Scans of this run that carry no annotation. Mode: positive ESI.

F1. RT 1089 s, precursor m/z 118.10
strong (>30%): 58.0660 59.0731
medium (5-30%): 55.9365 59.9300 61.9264 72.9364 76.9316
weak (<5%): 59.9357 71.9326 83.9272

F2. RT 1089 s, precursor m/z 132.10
strong (>30%): 62.9289 103.9554
medium (5-30%): 61.9299 87.9505 90.9019
weak (<5%): 90.9090 90.9390

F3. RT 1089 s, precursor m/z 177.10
strong (>30%): 94.8985 135.9247 149.0226
medium (5-30%): 57.9383 59.9299 65.0392 91.0521 100.9550 107.0836 121.0305 161.1210
weak (<5%): 161.0628

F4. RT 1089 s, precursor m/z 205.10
strong (>30%): 123.0789 128.0588 149.0272
medium (5-30%): 81.0683 91.0589 93.0711 131.0010 205.1009

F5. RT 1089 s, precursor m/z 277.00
strong (>30%): 57.0707 179.1064 199.0278

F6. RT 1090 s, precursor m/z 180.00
strong (>30%): 81.0649 92.0556 96.0908 162.1322
medium (5-30%): 91.0508 108.0814 136.1149

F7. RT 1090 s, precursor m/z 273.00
strong (>30%): 73.0279 105.0687 203.1844 228.1936 255.0562
medium (5-30%): 95.0813 254.8702

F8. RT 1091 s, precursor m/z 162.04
strong (>30%): 73.0278 116.0674
medium (5-30%): 70.0684 72.0406 77.0347 88.0748 92.0577 106.0668 144.0714 146.0947

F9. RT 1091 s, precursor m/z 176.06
strong (>30%): 82.0718 91.0571 92.9033 134.9274 146.0938
medium (5-30%): 77.0377 93.8979 117.0667 120.0863 134.1074 160.1099

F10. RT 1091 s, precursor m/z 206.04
strong (>30%): 73.0282 98.9697
medium (5-30%): 88.0762

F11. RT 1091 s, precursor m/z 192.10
strong (>30%): 192.1187 192.1480

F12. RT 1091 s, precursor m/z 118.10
strong (>30%): 58.0662
medium (5-30%): 59.0714 59.9316 61.9263 72.9357 76.9331
weak (<5%): 71.9322 89.9305

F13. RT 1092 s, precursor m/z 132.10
strong (>30%): 62.9281 103.9546
medium (5-30%): 90.9020
weak (<5%): 61.9254 90.9373

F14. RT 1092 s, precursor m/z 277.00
strong (>30%): 74.0285 79.0591 133.1077 170.9920 235.8507 259.0356

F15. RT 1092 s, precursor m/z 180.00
strong (>30%): 67.0572 95.0823 96.0869 97.9374 108.0751
medium (5-30%): 106.0712 152.1202

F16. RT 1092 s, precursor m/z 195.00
strong (>30%): 77.0386 95.0486 121.0265 149.0598 167.0679
medium (5-30%): 65.0379 67.0529 79.0553 81.0676 93.0292 137.0953 139.0425 163.0736 177.1658
weak (<5%): 55.0528 93.0425

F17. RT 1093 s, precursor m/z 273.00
strong (>30%): 228.1992
medium (5-30%): 164.8736 173.1269

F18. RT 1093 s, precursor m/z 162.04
strong (>30%): 73.0289 116.0694
medium (5-30%): 72.0433 99.9671 130.0658 147.1053

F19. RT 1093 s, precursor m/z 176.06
strong (>30%): 93.9022 119.0873 158.0417 160.1060
medium (5-30%): 58.9304 120.0871

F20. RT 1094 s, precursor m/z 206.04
strong (>30%): 67.0541 82.9808 131.0068

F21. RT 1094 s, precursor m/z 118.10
strong (>30%): 58.0654 59.0725
medium (5-30%): 59.9282 61.9279 71.9295 72.9383 76.9297

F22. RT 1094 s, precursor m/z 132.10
strong (>30%): 62.9283
medium (5-30%): 61.9252 72.9267 90.9019 102.9579 103.9566

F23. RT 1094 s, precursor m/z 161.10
strong (>30%): 91.0513 105.0685 117.0686 119.0825 131.0828 133.0659 133.1012 146.0800 161.1009
medium (5-30%): 65.0381 67.0524 69.0716 77.0379 79.0530 115.0535

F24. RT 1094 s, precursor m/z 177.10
strong (>30%): 94.8999 135.9251 149.0246
medium (5-30%): 59.9313 65.0381 77.0387 98.9582 100.9565
weak (<5%): 79.0488

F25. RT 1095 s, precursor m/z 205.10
strong (>30%): 56.9641 91.0532 93.0702 123.0831 130.9979 149.0187

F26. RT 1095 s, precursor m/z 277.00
strong (>30%): 93.0654 179.1067 189.0870 217.8579

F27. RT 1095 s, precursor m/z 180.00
strong (>30%): 73.0310 93.0688 108.0800
medium (5-30%): 82.0697 162.1423

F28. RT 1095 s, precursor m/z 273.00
strong (>30%): 133.1034 161.1311 231.8644 255.2110
medium (5-30%): 79.0557

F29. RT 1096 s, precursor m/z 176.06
strong (>30%): 92.0608 108.0892 146.0940
medium (5-30%): 93.9017 131.0904 134.9274

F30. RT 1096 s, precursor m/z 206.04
strong (>30%): 56.9655 73.0277 120.9681 130.9951 131.0055

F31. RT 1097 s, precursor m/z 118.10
strong (>30%): 58.0644 59.0728
medium (5-30%): 59.9291 61.9274 71.9288 72.9360 76.9308
weak (<5%): 56.0493

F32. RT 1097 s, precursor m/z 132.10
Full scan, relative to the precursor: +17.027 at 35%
strong (>30%): 62.9288 103.9557
medium (5-30%): 90.9022
weak (<5%): 90.9347 121.9638

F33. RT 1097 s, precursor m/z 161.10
strong (>30%): 77.0376 91.0532 105.0669 119.0870 128.0633 133.0611 133.1054 146.0819
medium (5-30%): 57.9332 73.9261 79.0511 90.0512

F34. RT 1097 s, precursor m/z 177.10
strong (>30%): 94.8981 135.9262 135.9347 149.0247
medium (5-30%): 57.9321 59.9310 65.0398 91.0542 93.0358 100.9570 121.0338 131.0840 177.0971

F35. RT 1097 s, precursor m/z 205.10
strong (>30%): 123.0738 149.0220 162.0017
medium (5-30%): 79.0561 144.0766 187.1127
weak (<5%): 56.9644

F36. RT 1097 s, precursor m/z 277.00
strong (>30%): 135.9360 183.0274 199.0355 259.1752

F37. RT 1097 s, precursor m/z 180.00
strong (>30%): 73.0289 119.0853

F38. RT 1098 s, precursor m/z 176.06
strong (>30%): 93.8976 145.0941 148.1184 158.0395
medium (5-30%): 57.9338 160.1055

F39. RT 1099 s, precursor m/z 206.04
strong (>30%): 124.0852 160.0988 165.0758 190.0874
medium (5-30%): 82.9779

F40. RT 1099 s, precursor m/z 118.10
strong (>30%): 58.0653 59.0725
medium (5-30%): 59.9304 61.9263 61.9309 71.9310 72.9367 76.9327
weak (<5%): 55.9310 57.9380

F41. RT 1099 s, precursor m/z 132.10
strong (>30%): 62.9287 103.9555
medium (5-30%): 61.9287 72.9391 90.9014

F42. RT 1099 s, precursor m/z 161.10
strong (>30%): 57.9359 77.0397 91.0530 105.0694 127.0597 131.0589 146.0811
medium (5-30%): 73.9297 104.0623

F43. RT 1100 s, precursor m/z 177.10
strong (>30%): 94.8989 135.9250 149.0225
medium (5-30%): 57.9347 59.9316 65.0389 91.0532 96.9628 98.9579 121.1026
weak (<5%): 119.0792 121.0248

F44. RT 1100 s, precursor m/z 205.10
strong (>30%): 123.0781 130.9983
medium (5-30%): 57.0689

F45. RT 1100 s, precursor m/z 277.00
strong (>30%): 57.0694 73.0301 123.0387 135.9278 235.1575

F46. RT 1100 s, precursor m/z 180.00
strong (>30%): 82.0720

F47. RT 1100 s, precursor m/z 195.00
strong (>30%): 77.0388 95.0481 121.0288 149.0631 167.0710
medium (5-30%): 51.0239 93.0340 123.0747 163.0716
weak (<5%): 107.0841 121.0722

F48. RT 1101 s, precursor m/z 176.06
strong (>30%): 83.0790 93.9020
medium (5-30%): 92.9025

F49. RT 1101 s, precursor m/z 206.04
strong (>30%): 73.0269 91.0567

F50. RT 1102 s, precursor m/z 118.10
strong (>30%): 58.0652
medium (5-30%): 55.9353 59.0733 59.9297 61.9288 72.9371 76.9339 98.9624

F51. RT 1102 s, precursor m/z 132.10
strong (>30%): 62.9278
medium (5-30%): 72.9367 90.9033 103.9544
weak (<5%): 103.9689

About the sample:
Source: Mus musculus
Acquired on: ABI Sciex 5600 TripleTOF
Treatment: none (chow diet)
Material: serum
Genotype: Ahr heterozygous (Ahr+/-)
Project: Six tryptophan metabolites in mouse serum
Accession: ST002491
